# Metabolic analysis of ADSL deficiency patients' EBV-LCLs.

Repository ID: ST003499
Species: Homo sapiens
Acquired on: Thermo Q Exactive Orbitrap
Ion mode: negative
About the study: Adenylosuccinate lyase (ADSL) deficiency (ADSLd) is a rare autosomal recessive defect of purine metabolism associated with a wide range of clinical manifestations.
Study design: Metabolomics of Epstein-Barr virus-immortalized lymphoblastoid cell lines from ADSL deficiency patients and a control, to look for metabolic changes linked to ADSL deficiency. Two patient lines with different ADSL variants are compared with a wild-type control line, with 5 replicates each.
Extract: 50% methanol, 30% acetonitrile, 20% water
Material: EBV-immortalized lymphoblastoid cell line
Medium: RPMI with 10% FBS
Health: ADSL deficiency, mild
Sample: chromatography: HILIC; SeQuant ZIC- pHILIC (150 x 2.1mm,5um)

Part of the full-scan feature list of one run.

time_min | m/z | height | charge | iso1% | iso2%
11.88 | 294.904 | 1.6e5 | - | - | -
11.88 | 334.897 | 1.3e5 | - | - | -
11.88 | 312.915 | 8.9e4 | - | - | -
11.88 | 169.051 | 4.9e4 | - | - | -
11.88 | 134.973 | 4.6e4 | - | - | -
11.90 | 105.936 | 5.5e5 | - | - | -
11.90 | 80.917 | 3.1e5 | - | - | -
11.90 | 254.882 | 1.6e5 | - | - | -
11.90 | 140.978 | 1.1e5 | - | - | -
11.90 | 222.765 | 1.0e5 | - | - | -
11.90 | 224.763 | 8.5e4 | - | - | -
11.90 | 394.851 | 7.2e4 | - | - | -
11.90 | 272.922 | 5.2e4 | - | - | -
11.92 | 78.919 | 3.0e5 | - | - | -
11.92 | 180.813 | 9.0e4 | - | - | -
11.92 | 196.903 | 8.6e4 | - | - | -
11.92 | 400.868 | 8.2e4 | - | - | -
11.92 | 192.911 | 7.8e4 | - | - | -
11.92 | 122.994 | 6.2e4 | - | - | -
11.92 | 244.906 | 5.2e4 | - | - | -
11.92 | 170.090 | 4.7e4 | - | - | -
11.92 | 259.083 | 4.6e4 | - | - | -
11.92 | 154.051 | 4.5e4 | - | - | -
11.92 | 160.849 | 4.5e4 | - | - | -
11.94 | 195.906 | 2.7e5 | - | - | -
11.94 | 272.884 | 2.5e5 | - | - | -
11.94 | 146.966 | 1.6e5 | - | - | -
11.94 | 267.958 | 1.6e5 | - | - | -
11.94 | 161.994 | 1.3e5 | - | - | -
11.94 | 94.993 | 1.3e5 | - | - | -
11.94 | 307.951 | 8.6e4 | - | - | -
11.94 | 369.022 | 7.2e4 | - | - | -
11.94 | 283.079 | 5.7e4 | - | - | -
11.94 | 152.117 | 5.7e4 | - | - | -
11.96 | 76.970 | 3.9e5 | - | - | -
11.96 | 78.959 | 3.8e5 | - | - | -
11.96 | 252.884 | 1.4e5 | - | - | -
11.96 | 201.986 | 1.2e5 | - | - | -
11.96 | 217.989 | 8.1e4 | - | - | -
11.96 | 180.004 | 6.2e4 | - | - | -
11.98 | 181.014 | 6.9e4 | - | - | -
11.98 | 223.994 | 6.4e4 | - | - | -
12.00 | 142.917 | 1.8e5 | - | - | -
12.00 | 172.025 | 1.8e5 | - | - | -
12.00 | 224.916 | 1.6e5 | - | - | -
12.00 | 102.020 | 6.5e4 | - | - | -
12.00 | 155.035 | 6.3e4 | - | - | -
12.00 | 231.051 | 5.4e4 | - | - | -
12.00 | 310.994 | 5.2e4 | - | - | -
12.02 | 259.971 | 1.2e5 | - | - | -
12.02 | 260.893 | 1.1e5 | - | - | -
12.02 | 137.024 | 9.2e4 | - | - | -
12.02 | 175.025 | 7.9e4 | - | - | -
12.02 | 182.997 | 6.8e4 | - | - | -
12.02 | 268.740 | 6.1e4 | - | - | -
12.05 | 229.012 | 2.5e5 | - | - | -
12.05 | 216.981 | 2.4e5 | - | - | -
12.05 | 326.989 | 1.2e5 | - | - | -
12.05 | 168.981 | 9.6e4 | - | - | -
12.05 | 201.990 | 8.9e4 | - | - | -
12.05 | 220.900 | 8.3e4 | - | - | -
12.05 | 466.002 | 5.1e4 | - | - | -
12.07 | 237.989 | 4.9e5 | - | - | -
12.07 | 178.884 | 2.3e5 | - | - | -
12.07 | 298.964 | 1.6e5 | - | - | -
12.07 | 239.060 | 1.4e5 | - | - | -
12.07 | 115.051 | 7.8e4 | - | - | -
12.07 | 132.971 | 7.1e4 | - | - | -
12.09 | 322.045 | 5.7e5 | - | - | -
12.09 | 125.900 | 2.6e5 | - | - | -
12.09 | 72.993 | 9.7e4 | - | - | -
12.09 | 525.003 | 9.1e4 | - | - | -
12.09 | 420.022 | 8.8e4 | - | - | -
12.11 | 448.005 | 2.1e5 | - | - | -
12.11 | 136.950 | 2.1e5 | - | - | -
12.11 | 171.848 | 1.7e5 | - | - | -
12.11 | 643.960 | 1.2e5 | - | - | -
12.11 | 331.948 | 5.6e4 | - | - | -
12.13 | 87.009 | 4.2e5 | - | - | -
12.13 | 96.957 | 1.9e5 | - | - | -
12.13 | 328.969 | 6.1e4 | - | - | -
12.13 | 203.067 | 5.8e4 | - | - | -
12.15 | 96.979 | 4.9e5 | - | - | -
12.15 | 71.014 | 4.0e5 | - | - | -
12.15 | 232.894 | 3.2e5 | - | - | -
12.15 | 167.852 | 3.1e5 | - | - | -
12.15 | 194.918 | 1.9e5 | - | - | -
12.15 | 125.900 | 1.8e5 | - | - | -
12.15 | 545.982 | 1.6e5 | - | - | -
12.15 | 196.929 | 1.3e5 | - | - | -
12.15 | 97.047 | 1.1e5 | - | - | -
12.15 | 412.869 | 8.8e4 | - | - | -
12.17 | 169.850 | 5.1e5 | - | - | -
12.17 | 96.964 | 2.4e5 | - | - | -
12.17 | 133.031 | 2.4e5 | - | - | -
12.17 | 78.956 | 2.1e5 | - | - | -
12.19 | 357.000 | 1.7e5 | - | - | -
12.19 | 684.832 | 1.7e5 | - | - | -
12.19 | 96.944 | 1.5e5 | - | - | -
12.19 | 216.917 | 5.1e4 | - | - | -
12.19 | 91.987 | 4.5e4 | - | - | -
12.21 | 259.023 | 5.0e5 | - | - | -
12.21 | 586.855 | 4.0e5 | - | - | -
12.21 | 330.871 | 2.2e5 | - | - | -
12.21 | 621.977 | 1.7e5 | - | - | -
12.21 | 330.880 | 4.5e4 | - | - | -
12.21 | 184.061 | 4.5e4 | - | - | -
12.23 | 294.928 | 4.2e5 | - | - | -
12.23 | 252.925 | 3.1e5 | - | - | -
12.23 | 706.814 | 2.5e5 | - | - | -
12.23 | 534.805 | 2.4e5 | - | - | -
12.23 | 454.839 | 1.7e5 | - | - | -
12.23 | 335.880 | 1.6e5 | - | - | -
12.23 | 652.757 | 1.4e5 | - | - | -
12.23 | 218.933 | 1.2e5 | - | - | -
12.23 | 126.056 | 4.6e4 | - | - | -
12.26 | 180.952 | 5.7e5 | - | - | -
12.26 | 308.058 | 4.9e5 | - | - | -
12.26 | 194.954 | 4.6e5 | - | - | -
12.26 | 394.847 | 4.4e5 | - | - | -
12.26 | 75.009 | 3.0e5 | - | - | -
12.26 | 315.880 | 1.1e5 | - | - | -
12.26 | 220.900 | 1.1e5 | - | - | -
12.28 | 152.986 | 4.2e5 | - | - | -
12.28 | 255.913 | 2.9e5 | - | - | -
12.28 | 474.813 | 2.6e5 | - | - | -
12.28 | 256.910 | 2.4e5 | - | - | -
12.28 | 526.825 | 1.5e5 | - | - | -
12.28 | 294.906 | 1.2e5 | - | - | -
12.28 | 332.891 | 6.5e4 | - | - | -
12.30 | 80.965 | 4.8e5 | - | - | -
12.30 | 176.944 | 3.9e5 | - | - | -
12.30 | 176.943 | 2.9e5 | - | - | -
12.30 | 352.891 | 2.2e5 | - | - | -
12.30 | 272.924 | 1.7e5 | - | - | -
12.30 | 632.783 | 1.7e5 | - | - | -
12.30 | 88.004 | 1.2e5 | - | - | -
12.30 | 416.851 | 4.8e4 | - | - | -
12.32 | 256.918 | 1.5e5 | - | - | -
12.32 | 185.118 | 1.4e5 | - | - | -
12.32 | 131.013 | 1.1e5 | - | - | -
12.32 | 412.859 | 7.0e4 | - | - | -
12.32 | 314.895 | 6.1e4 | - | - | -
12.32 | 325.875 | 5.8e4 | - | - | -
12.34 | 608.837 | 3.8e5 | - | - | -
12.34 | 432.857 | 2.8e5 | - | - | -
12.34 | 356.862 | 2.7e5 | - | - | -
12.34 | 728.796 | 2.3e5 | - | - | -
12.34 | 189.052 | 1.9e5 | - | - | -
12.34 | 194.971 | 1.6e5 | - | - | -
12.34 | 406.035 | 1.6e5 | - | - | -
12.34 | 276.895 | 1.6e5 | - | - | -
12.34 | 392.905 | 1.4e5 | - | - | -
12.34 | 404.054 | 1.2e5 | - | - | -
12.34 | 176.912 | 1.1e5 | - | - | -
12.34 | 269.212 | 5.0e4 | - | - | -
12.34 | 85.013 | 4.5e4 | - | - | -
12.36 | 73.030 | 5.3e5 | - | - | -
12.36 | 178.940 | 4.3e5 | - | - | -
12.36 | 175.947 | 3.6e5 | - | - | -
12.36 | 135.045 | 3.1e5 | - | - | -
12.36 | 234.914 | 2.7e5 | - | - | -
12.36 | 194.920 | 2.7e5 | - | - | -
12.36 | 176.928 | 1.8e5 | - | - | -
12.36 | 125.900 | 1.5e5 | - | - | -
12.36 | 78.952 | 1.3e5 | - | - | -
12.36 | 316.869 | 1.2e5 | - | - | -
12.36 | 172.142 | 1.2e5 | - | - | -
12.36 | 156.936 | 1.0e5 | - | - | -
12.36 | 624.802 | 9.2e4 | - | - | -
12.38 | 112.986 | 5.1e5 | - | - | -
12.38 | 87.009 | 4.4e5 | - | - | -
12.38 | 194.974 | 2.4e5 | - | - | -
12.38 | 116.035 | 2.4e5 | - | - | -
12.38 | 132.946 | 1.5e5 | - | - | -
12.38 | 364.945 | 1.4e5 | - | - | -
12.38 | 164.957 | 1.1e5 | - | - | -
12.38 | 166.051 | 8.7e4 | - | - | -
12.38 | 149.061 | 5.0e4 | - | - | -
12.40 | 142.051 | 3.5e5 | - | - | -
12.40 | 176.928 | 2.4e5 | - | - | -
12.40 | 338.989 | 2.2e5 | - | - | -
12.40 | 535.038 | 1.7e5 | - | - | -
12.40 | 194.976 | 1.5e5 | - | - | -
12.40 | 436.828 | 1.5e5 | - | - | -
12.40 | 88.004 | 1.4e5 | - | - | -
12.40 | 93.018 | 1.2e5 | - | - | -
12.40 | 96.987 | 1.1e5 | - | - | -
12.40 | 237.902 | 8.7e4 | - | - | -
12.40 | 280.983 | 8.6e4 | - | - | -
12.40 | 293.928 | 8.4e4 | - | - | -
12.40 | 72.009 | 5.0e4 | - | - | -
12.40 | 145.014 | 4.9e4 | - | - | -
12.42 | 91.040 | 3.6e5 | - | - | -
12.42 | 241.012 | 2.8e5 | - | - | -
12.42 | 185.902 | 9.6e4 | - | - | -
12.42 | 123.056 | 8.8e4 | - | - | -
12.42 | 153.092 | 8.8e4 | - | - | -
12.42 | 804.791 | 8.6e4 | - | - | -
12.44 | 96.953 | 1.1e5 | - | - | -
